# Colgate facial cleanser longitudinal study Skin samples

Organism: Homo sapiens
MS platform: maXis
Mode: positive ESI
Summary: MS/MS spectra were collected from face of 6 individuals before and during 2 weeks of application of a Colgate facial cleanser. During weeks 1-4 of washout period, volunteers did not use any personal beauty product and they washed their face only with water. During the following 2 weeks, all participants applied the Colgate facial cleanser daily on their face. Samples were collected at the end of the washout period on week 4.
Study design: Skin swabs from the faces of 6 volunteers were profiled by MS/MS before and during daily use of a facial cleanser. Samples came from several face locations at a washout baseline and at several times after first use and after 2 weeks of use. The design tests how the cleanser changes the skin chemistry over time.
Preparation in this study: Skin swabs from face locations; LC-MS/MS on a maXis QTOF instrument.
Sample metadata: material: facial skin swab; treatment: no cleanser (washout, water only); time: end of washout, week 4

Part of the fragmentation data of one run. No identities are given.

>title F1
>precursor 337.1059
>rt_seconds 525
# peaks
97.104 : 7
111.076 : 6
111.113 : 16
121.102 : 13
151.149 : 8
166.083 : 5
179.113 : 10
187.947 : 3
193.076 : 7
198.176 : 3
203.177 : 8
205.197 : 8
207.208 : 10
213.202 : 10
219.134 : 7
235.117 : 10
249.015 : 5
263.043 : 3
278.040 : 6
279.165 : 11
279.845 : 2
280.920 : 2
282.238 : 5
321.313 : 5
323.767 : 3
327.767 : 3
335.182 : 23
335.240 : 8
335.302 : 6
337.107 : 100
//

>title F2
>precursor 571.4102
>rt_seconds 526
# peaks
81.030 : 15
99.080 : 4
101.094 : 14
115.111 : 60
117.090 : 38
118.095 : 13
173.153 : 100
174.156 : 25
175.130 : 32
185.134 : 8
191.166 : 4
214.156 : 9
231.195 : 26
233.175 : 30
243.176 : 6
249.206 : 5
272.695 : 6
285.276 : 5
289.241 : 7
291.216 : 9
307.253 : 8
311.222 : 5
317.178 : 13
347.283 : 6
365.281 : 5
371.245 : 6
387.276 : 4
407.299 : 4
427.288 : 4
429.283 : 15
445.307 : 7
485.342 : 5
487.321 : 5
488.328 : 4
543.396 : 6
569.437 : 9
//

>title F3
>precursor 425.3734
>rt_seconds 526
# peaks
95.081 : 32
107.084 : 16
109.065 : 12
121.098 : 14
123.084 : 12
127.074 : 14
161.130 : 28
163.146 : 19
165.160 : 12
167.140 : 21
175.140 : 14
179.142 : 11
187.143 : 18
189.161 : 28
203.183 : 13
205.167 : 13
217.196 : 27
218.208 : 14
231.169 : 11
232.178 : 17
233.196 : 12
257.218 : 11
259.242 : 11
283.230 : 15
285.094 : 12
285.259 : 24
289.244 : 11
298.258 : 12
299.274 : 13
325.035 : 18
351.298 : 31
365.192 : 11
379.223 : 19
408.351 : 15
423.342 : 12
425.371 : 100
//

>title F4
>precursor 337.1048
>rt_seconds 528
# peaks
81.008 : 4
172.083 : 10
209.147 : 4
221.228 : 11
247.138 : 9
251.119 : 10
332.370 : 4
335.196 : 8
337.105 : 100
//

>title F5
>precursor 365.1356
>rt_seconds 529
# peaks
97.062 : 5
121.098 : 8
153.127 : 10
174.986 : 7
179.070 : 6
181.192 : 8
198.015 : 8
215.126 : 8
217.071 : 5
221.115 : 4
222.121 : 5
225.065 : 8
225.114 : 5
233.116 : 3
237.111 : 17
239.164 : 6
243.098 : 11
251.091 : 6
251.129 : 5
253.261 : 2
279.184 : 9
297.256 : 4
304.151 : 6
305.143 : 9
307.155 : 5
323.135 : 3
326.198 : 4
345.233 : 8
349.245 : 4
349.301 : 11
363.171 : 7
363.216 : 5
363.251 : 9
363.285 : 9
365.134 : 100
//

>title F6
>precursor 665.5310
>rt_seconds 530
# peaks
92.995 : 1
97.062 : 1
117.091 : 1
139.080 : 1
169.030 : 1
173.128 : 1
185.121 : 1
189.127 : 1
195.092 : 1
197.163 : 1
199.106 : 1
220.211 : 1
235.130 : 1
250.153 : 1
250.254 : 1
268.255 : 1
280.164 : 1
281.269 : 1
282.262 : 1
293.205 : 1
311.149 : 1
327.133 : 2
338.331 : 1
391.210 : 1
428.349 : 1
429.089 : 2
445.123 : 1
464.311 : 1
495.259 : 1
635.342 : 1
647.459 : 1
649.559 : 1
662.474 : 1
663.472 : 4
663.530 : 2
665.531 : 100
//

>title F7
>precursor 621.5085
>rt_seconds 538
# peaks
101.056 : 10
123.043 : 12
157.126 : 11
170.969 : 11
173.151 : 10
175.131 : 11
182.971 : 16
227.921 : 16
229.200 : 10
233.174 : 10
261.201 : 10
268.994 : 9
274.937 : 12
288.932 : 19
289.942 : 11
291.932 : 10
292.926 : 12
307.962 : 10
310.926 : 10
351.965 : 11
373.964 : 22
383.192 : 12
393.965 : 13
395.966 : 16
407.292 : 10
415.966 : 12
455.983 : 18
475.986 : 24
477.996 : 16
540.003 : 26
558.015 : 35
618.426 : 16
619.358 : 38
619.433 : 19
619.513 : 12
621.506 : 100
//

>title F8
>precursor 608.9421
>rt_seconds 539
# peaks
85.104 : 49
101.095 : 38
104.083 : 53
115.108 : 73
161.098 : 42
163.093 : 34
173.152 : 100
192.163 : 32
203.130 : 45
203.151 : 43
231.193 : 51
243.177 : 35
269.709 : 60
273.162 : 33
291.219 : 37
297.277 : 62
301.216 : 34
309.139 : 43
337.156 : 44
351.262 : 47
355.074 : 56
367.245 : 34
386.350 : 35
441.240 : 33
444.297 : 43
487.317 : 33
503.364 : 32
547.362 : 42
592.491 : 35
606.435 : 67
606.485 : 77
607.283 : 41
//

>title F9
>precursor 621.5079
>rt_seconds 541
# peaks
173.156 : 3
175.132 : 4
186.961 : 6
204.972 : 3
210.916 : 4
229.923 : 4
243.939 : 4
246.927 : 4
247.933 : 4
248.905 : 3
268.926 : 3
269.934 : 4
270.002 : 3
287.947 : 6
288.933 : 5
289.943 : 4
290.925 : 6
291.936 : 3
311.945 : 5
329.957 : 6
331.956 : 7
332.996 : 3
350.943 : 3
370.967 : 3
393.974 : 5
455.985 : 5
457.985 : 4
475.996 : 6
477.997 : 5
540.011 : 8
541.000 : 3
558.023 : 3
619.370 : 14
619.446 : 7
619.533 : 3
621.504 : 100
//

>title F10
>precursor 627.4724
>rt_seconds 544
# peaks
101.096 : 5
115.077 : 5
115.110 : 67
117.091 : 54
173.153 : 100
174.157 : 10
175.132 : 40
185.132 : 5
214.155 : 18
231.195 : 37
233.173 : 32
234.179 : 5
243.175 : 11
249.204 : 7
272.201 : 6
289.237 : 9
290.247 : 5
291.216 : 13
292.228 : 4
301.219 : 5
307.244 : 5
311.221 : 7
347.276 : 8
349.256 : 6
369.257 : 7
371.238 : 12
372.244 : 5
407.305 : 5
429.284 : 4
445.306 : 5
465.334 : 5
485.343 : 9
503.354 : 5
601.429 : 5
625.462 : 18
627.479 : 70
//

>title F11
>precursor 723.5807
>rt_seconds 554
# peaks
109.102 : 15
117.093 : 7
123.074 : 6
173.134 : 6
183.097 : 8
189.113 : 7
197.050 : 8
203.128 : 6
208.181 : 8
227.162 : 6
233.078 : 6
240.130 : 8
241.254 : 6
251.124 : 6
283.262 : 7
297.250 : 6
299.293 : 8
311.297 : 6
320.232 : 6
327.076 : 14
341.210 : 6
393.218 : 8
407.238 : 6
495.253 : 7
528.392 : 10
591.345 : 6
599.427 : 6
607.395 : 6
663.458 : 6
664.462 : 8
685.455 : 7
719.496 : 8
721.506 : 6
721.543 : 8
721.586 : 11
723.574 : 100
//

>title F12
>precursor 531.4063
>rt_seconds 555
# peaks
85.107 : 22
104.999 : 66
117.091 : 16
123.015 : 15
125.011 : 24
133.088 : 24
159.006 : 26
167.109 : 30
169.100 : 14
170.191 : 23
175.129 : 15
229.064 : 18
233.172 : 29
238.112 : 18
241.223 : 12
265.097 : 26
269.247 : 22
273.194 : 14
274.194 : 19
284.183 : 15
292.205 : 18
315.132 : 14
317.305 : 20
320.253 : 29
329.156 : 14
336.259 : 27
345.195 : 20
346.206 : 16
367.174 : 22
378.292 : 9
470.274 : 10
475.292 : 8
515.260 : 14
529.334 : 8
529.447 : 14
531.401 : 100
//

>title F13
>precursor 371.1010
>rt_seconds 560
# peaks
85.064 : 26
111.035 : 14
128.053 : 5
135.121 : 15
146.083 : 15
162.136 : 24
169.086 : 17
175.150 : 15
187.105 : 5
203.177 : 15
215.072 : 18
241.143 : 13
268.969 : 19
269.977 : 13
279.251 : 11
285.007 : 78
287.010 : 20
293.221 : 11
295.161 : 10
299.061 : 15
303.298 : 12
312.179 : 16
342.188 : 12
351.251 : 10
355.069 : 100
355.392 : 12
356.066 : 33
357.081 : 31
368.456 : 22
369.093 : 10
369.180 : 24
369.227 : 16
369.351 : 35
369.389 : 10
371.100 : 20
//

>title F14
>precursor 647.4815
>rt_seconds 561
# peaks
99.080 : 4
101.058 : 6
101.095 : 9
107.082 : 4
115.075 : 15
115.111 : 65
115.964 : 4
117.091 : 100
118.095 : 6
136.105 : 4
159.136 : 4
173.115 : 9
173.153 : 95
174.155 : 5
175.133 : 65
176.139 : 5
203.167 : 5
231.193 : 11
231.942 : 11
233.174 : 48
236.947 : 4
240.945 : 4
249.167 : 4
251.187 : 5
254.961 : 5
279.035 : 4
289.235 : 4
291.218 : 36
293.223 : 7
347.264 : 4
349.264 : 17
407.297 : 7
408.299 : 9
466.347 : 3
538.193 : 4
599.426 : 5
//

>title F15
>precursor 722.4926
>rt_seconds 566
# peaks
115.115 : 14
117.089 : 22
175.134 : 30
187.151 : 7
197.078 : 7
233.171 : 8
234.190 : 6
239.239 : 6
255.269 : 7
263.190 : 5
267.245 : 7
283.262 : 7
291.214 : 7
297.278 : 100
298.281 : 34
299.282 : 8
327.075 : 22
349.252 : 8
383.136 : 16
384.142 : 7
439.202 : 44
440.205 : 9
489.425 : 5
495.270 : 44
496.254 : 8
496.316 : 6
504.365 : 6
542.314 : 6
551.327 : 58
552.332 : 19
607.390 : 30
608.389 : 21
663.453 : 69
664.461 : 33
665.497 : 7
719.585 : 9
//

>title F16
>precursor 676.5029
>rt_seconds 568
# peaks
101.095 : 8
115.074 : 13
115.112 : 78
116.115 : 8
117.090 : 73
118.094 : 7
157.124 : 5
159.137 : 5
173.116 : 3
173.153 : 100
174.156 : 12
175.133 : 52
176.135 : 6
231.195 : 20
233.174 : 48
234.178 : 5
251.184 : 3
289.238 : 5
291.214 : 19
292.222 : 3
311.291 : 8
349.257 : 14
407.299 : 13
425.312 : 3
523.382 : 5
//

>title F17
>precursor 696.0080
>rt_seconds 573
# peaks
81.029 : 17
87.046 : 33
111.116 : 18
115.110 : 71
117.092 : 28
118.095 : 14
173.152 : 100
175.128 : 23
176.141 : 14
227.189 : 17
227.205 : 20
228.210 : 14
231.195 : 27
233.177 : 28
234.179 : 20
243.174 : 15
251.180 : 14
255.231 : 24
269.247 : 14
283.170 : 14
304.230 : 15
305.249 : 18
307.146 : 14
371.237 : 32
429.283 : 42
470.316 : 22
504.333 : 16
621.443 : 18
670.959 : 14
679.450 : 15
693.553 : 73
696.005 : 54
//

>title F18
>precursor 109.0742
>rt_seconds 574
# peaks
109.059 : 39
109.077 : 100
109.103 : 37
//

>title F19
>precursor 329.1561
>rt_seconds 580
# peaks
155.109 : 16
189.167 : 9
201.078 : 7
205.128 : 12
223.115 : 8
255.171 : 9
255.217 : 12
267.128 : 5
277.259 : 4
291.197 : 8
293.099 : 9
305.964 : 11
307.214 : 7
309.134 : 7
309.234 : 9
311.292 : 6
327.134 : 6
327.281 : 12
329.156 : 100
//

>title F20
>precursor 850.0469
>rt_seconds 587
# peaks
111.117 : 4
115.108 : 4
116.111 : 4
165.934 : 3
173.152 : 8
175.131 : 5
203.128 : 4
205.032 : 3
245.943 : 4
248.910 : 4
249.189 : 4
269.242 : 4
276.984 : 5
297.935 : 6
299.931 : 5
300.918 : 4
317.936 : 4
320.919 : 4
348.974 : 6
349.252 : 4
359.940 : 5
370.121 : 4
451.945 : 4
460.233 : 4
500.999 : 4
523.953 : 4
539.999 : 3
543.964 : 13
563.954 : 7
583.988 : 4
655.966 : 6
675.979 : 8
767.509 : 3
807.999 : 100
808.994 : 25
850.046 : 40
//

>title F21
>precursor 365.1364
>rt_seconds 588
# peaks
89.059 : 55
137.056 : 36
175.136 : 56
193.088 : 67
243.029 : 48
253.092 : 51
263.151 : 34
291.151 : 16
293.122 : 63
302.992 : 20
305.196 : 39
307.182 : 38
309.782 : 10
331.183 : 39
336.704 : 16
354.853 : 46
363.127 : 34
363.176 : 100
363.212 : 33
363.247 : 47
363.292 : 28
//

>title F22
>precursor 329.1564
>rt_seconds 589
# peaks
97.099 : 7
98.985 : 10
120.052 : 14
127.075 : 11
151.034 : 13
165.057 : 9
175.146 : 11
181.133 : 13
207.120 : 7
213.112 : 7
222.117 : 8
225.110 : 9
240.081 : 12
245.091 : 7
245.114 : 8
252.161 : 6
255.114 : 14
256.119 : 6
263.882 : 8
270.316 : 13
282.799 : 3
283.151 : 6
293.212 : 7
307.221 : 5
311.228 : 11
313.125 : 6
329.158 : 100
//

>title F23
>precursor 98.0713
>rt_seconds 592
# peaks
80.940 : 11
82.528 : 4
98.071 : 100
//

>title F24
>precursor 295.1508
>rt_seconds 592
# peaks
86.901 : 4
122.070 : 10
125.016 : 10
137.090 : 10
153.049 : 11
164.149 : 4
171.127 : 11
177.163 : 14
179.065 : 9
195.100 : 8
214.111 : 12
215.093 : 15
217.157 : 5
235.046 : 7
241.020 : 4
249.972 : 17
279.234 : 16
293.150 : 7
293.182 : 15
295.148 : 100
//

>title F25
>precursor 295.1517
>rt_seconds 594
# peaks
179.076 : 21
183.907 : 3
197.131 : 7
217.124 : 13
221.107 : 12
228.223 : 4
235.094 : 9
237.109 : 37
244.879 : 4
251.130 : 14
255.136 : 8
257.761 : 4
258.043 : 14
275.201 : 17
276.244 : 18
287.892 : 5
293.138 : 22
293.165 : 9
295.149 : 100
//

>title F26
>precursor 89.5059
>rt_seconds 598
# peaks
77.995 : 9
81.936 : 6
86.003 : 13
87.004 : 100
//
